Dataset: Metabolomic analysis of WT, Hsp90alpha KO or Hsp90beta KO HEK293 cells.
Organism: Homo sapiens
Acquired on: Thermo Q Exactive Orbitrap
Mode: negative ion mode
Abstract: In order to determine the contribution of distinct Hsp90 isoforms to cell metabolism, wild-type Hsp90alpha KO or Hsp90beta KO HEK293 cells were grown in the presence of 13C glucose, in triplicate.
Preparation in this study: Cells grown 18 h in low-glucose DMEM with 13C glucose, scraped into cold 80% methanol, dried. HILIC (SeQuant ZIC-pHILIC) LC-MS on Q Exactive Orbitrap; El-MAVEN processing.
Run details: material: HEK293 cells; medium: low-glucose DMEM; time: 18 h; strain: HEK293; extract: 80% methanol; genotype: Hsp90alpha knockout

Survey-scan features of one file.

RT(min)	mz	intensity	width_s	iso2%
9.51	212.065	1.5e6	12	-
9.51	118.041	6.9e5	22	-
9.51	188.021	5.0e5	23	-
9.55	88.040	6.3e6	4	-
9.55	149.045	5.2e5	13	-
9.57	387.165	1.3e6	12	3
9.57	316.134	1.0e6	10	-
9.57	310.115	7.7e5	10	-
9.59	130.051	4.1e6	13	1
9.59	283.113	3.0e6	16	-
9.59	316.116	2.7e6	14	2
9.59	316.145	2.4e6	19	2
9.59	310.125	1.9e6	18	-
9.59	242.080	6.1e5	13	-
9.65	130.062	2.0e7	13	1
9.65	261.131	1.7e6	12	-
9.65	392.201	8.0e5	12	-
9.65	135.030	4.9e5	4	-
9.65	112.052	4.5e5	19	-
9.67	88.040	1.2e7	17	-
9.69	131.046	6.4e5	12	9
9.71	112.986	1.4e6	63	-
9.71	91.050	5.8e5	5	-
9.73	74.025	1.8e6	6	-
9.73	127.051	1.2e6	14	-
9.75	139.043	1.7e6	5	-
9.75	249.120	7.9e5	11	-
9.77	271.102	2.0e6	13	-
9.81	118.051	1.2e8	13	1
9.81	304.134	1.7e7	14	2
9.81	298.114	1.3e7	14	2
9.81	74.025	2.5e6	8	-
9.81	334.125	1.6e6	13	-
9.81	307.113	8.5e5	12	-
9.81	119.048	4.5e5	13	-
9.83	154.062	3.7e7	14	1
9.83	185.076	5.5e6	36	-
9.83	179.056	4.0e6	37	-
9.83	340.145	2.3e6	13	3
9.83	72.009	1.8e6	14	-
9.83	245.097	1.2e6	36	-
9.83	303.131	1.1e6	14	-
9.83	239.077	9.4e5	37	-
9.83	138.040	9.0e5	7	-
9.83	123.048	7.7e5	37	-
9.83	167.066	7.7e5	37	-
9.83	161.045	6.0e5	40	-
9.85	135.030	1.2e7	12	-
9.85	92.034	3.2e6	26	-
9.85	91.050	3.0e6	13	-
9.85	139.043	2.8e6	9	-
9.85	259.091	1.8e6	11	-
9.85	295.102	8.7e5	8	-
9.85	121.029	6.6e5	94	-
9.85	143.035	5.3e5	34	-
9.85	309.131	5.2e5	13	-
9.85	149.055	5.1e5	37	-
9.85	331.113	4.7e5	9	-
9.85	89.044	4.4e5	24	-
9.87	287.052	1.3e6	14	5
9.87	113.024	6.0e5	34	-
9.89	200.054	1.2e6	13	-
9.89	138.040	9.2e5	10	-
9.89	101.024	9.0e5	123	-
9.89	111.020	4.3e5	85	-
9.93	88.040	1.1e7	11	-
9.93	130.087	1.9e6	35	-
9.93	118.042	6.6e5	18	-
9.93	249.052	4.7e5	7	-
9.95	294.096	1.6e6	8	-
9.95	288.076	1.2e6	8	3
9.95	239.014	5.1e5	6	-
9.95	190.015	4.3e5	7	-
9.97	245.043	1.1e7	12	1
9.97	255.009	4.6e5	6	-
9.97	155.002	4.3e5	57	-
9.99	165.971	4.3e5	7	-
10.01	138.020	3.4e6	15	-
10.03	181.966	1.2e6	12	-
10.05	271.004	2.7e6	8	10
10.05	445.107	1.5e6	7	8
10.05	310.091	4.5e5	10	-
10.07	466.123	1.3e6	7	-
10.07	411.138	6.2e5	7	-
10.07	405.118	4.6e5	7	-
10.09	320.092	6.7e6	11	10
10.09	127.051	1.5e6	4	-
10.09	499.051	1.3e6	8	20
10.09	216.088	1.3e6	8	-
10.09	193.082	6.9e5	14	-
10.09	190.072	6.1e5	13	-
10.09	624.071	5.5e5	8	27
10.09	172.098	5.0e5	11	-
10.11	221.053	1.8e7	8	-
10.11	215.033	1.4e7	8	35
10.11	249.022	1.3e7	12	8
10.11	223.050	6.1e6	8	-
10.11	108.012	4.0e6	15	6
10.11	98.967	1.5e6	7	-
10.11	220.049	1.1e6	8	-
10.11	125.006	9.3e5	5	-
10.11	270.076	7.3e5	16	-
10.13	377.085	5.6e6	13	29
10.13	166.039	1.2e6	7	-
10.13	154.028	5.6e5	9	-
10.13	168.036	4.4e5	7	-
10.15	96.970	4.2e6	9	-
10.15	94.990	1.4e6	5	-
10.15	79.957	7.3e5	14	-
10.17	124.007	1.4e8	14	6
10.17	140.976	1.1e6	5	-
10.19	145.062	3.4e8	7	-
10.19	125.004	6.4e5	7	-
10.21	138.020	2.6e6	8	-
10.21	108.012	1.7e6	11	-
10.21	159.984	6.2e5	14	-
10.23	145.057	2.1e6	16	-
10.23	112.986	2.1e6	28	-
10.23	145.054	9.8e5	15	-
10.25	181.038	1.7e7	16	34
10.25	127.051	1.1e7	9	-
10.25	140.976	1.6e6	11	-
10.25	70.946	1.5e6	22	-
10.25	142.973	1.5e6	20	-
10.25	193.979	9.2e5	20	-
10.25	160.061	8.4e5	19	-
10.25	87.973	7.9e5	21	-
10.25	256.113	6.9e5	16	-
10.25	89.970	6.5e5	20	-
10.25	109.041	5.8e5	20	-
10.25	285.120	5.6e5	20	-
10.25	250.093	5.0e5	15	-
10.27	145.062	4.1e8	7	1
10.27	146.065	2.3e7	16	2
10.27	286.124	1.0e7	16	2
10.27	280.104	7.2e6	19	2
10.27	72.943	1.4e6	9	-
10.27	195.976	1.2e6	19	-
10.27	378.098	1.1e6	20	12
10.27	162.068	7.6e5	19	-
10.27	125.036	7.5e5	16	-
10.27	126.012	7.3e5	9	-
10.27	197.973	6.9e5	18	-
10.27	275.054	6.3e5	15	-
10.29	94.990	2.7e6	16	-
10.29	381.107	1.4e6	16	-
10.29	152.996	5.0e5	35	-
10.29	80.975	5.0e5	29	-
10.31	96.987	1.1e6	32	-
10.36	128.035	1.7e7	19	-
10.36	130.062	2.9e6	5	-
10.36	146.046	2.3e6	5	-
10.36	72.943	1.4e6	14	-
10.36	308.099	1.2e6	19	-
10.36	166.039	1.1e6	5	-
10.36	218.103	1.1e6	6	-
10.36	94.925	8.8e5	11	-
10.36	208.934	8.5e5	7	-
10.36	130.889	4.7e5	13	-
10.36	145.107	4.7e5	11	-
10.36	144.870	4.5e5	24	-
10.44	146.866	4.4e5	24	-
10.46	94.990	2.0e6	19	-
10.46	204.020	1.3e6	13	36
10.48	168.043	1.0e7	12	-
10.48	112.986	2.2e6	18	-
10.48	92.928	1.4e6	32	-
10.48	132.946	1.0e6	27	-
10.48	94.925	9.7e5	23	-
10.48	208.934	8.1e5	6	-
10.48	80.917	7.4e5	13	-
10.48	78.919	7.1e5	12	-
10.50	113.036	1.3e6	7	5
10.50	167.023	7.2e5	12	-
10.50	322.135	4.5e5	17	-
10.52	131.046	2.0e7	12	6
10.52	176.056	1.0e6	32	-
10.52	331.072	8.1e5	22	-
10.52	110.001	6.3e5	11	-
10.52	321.049	6.0e5	13	13
10.52	134.895	6.0e5	38	-
10.54	225.099	5.3e5	13	-
10.54	220.069	5.1e5	28	-
10.56	104.035	9.3e6	5	-
10.56	138.020	2.8e6	19	-
10.58	107.045	7.7e5	5	-
10.60	74.025	5.7e6	18	4
10.60	698.088	3.1e6	14	35
10.60	146.065	2.8e6	12	-
10.60	540.053	1.2e6	15	11
10.60	576.033	1.0e6	15	35
10.60	211.001	5.9e5	12	-
10.60	787.130	5.1e5	14	13
10.62	195.051	8.9e6	15	2
10.62	214.049	2.8e6	14	4
10.62	112.986	2.2e6	5	-
10.62	321.130	1.3e6	14	-
10.62	256.113	9.1e5	15	-
10.62	250.093	6.0e5	17	-
10.64	104.035	5.9e7	6	-
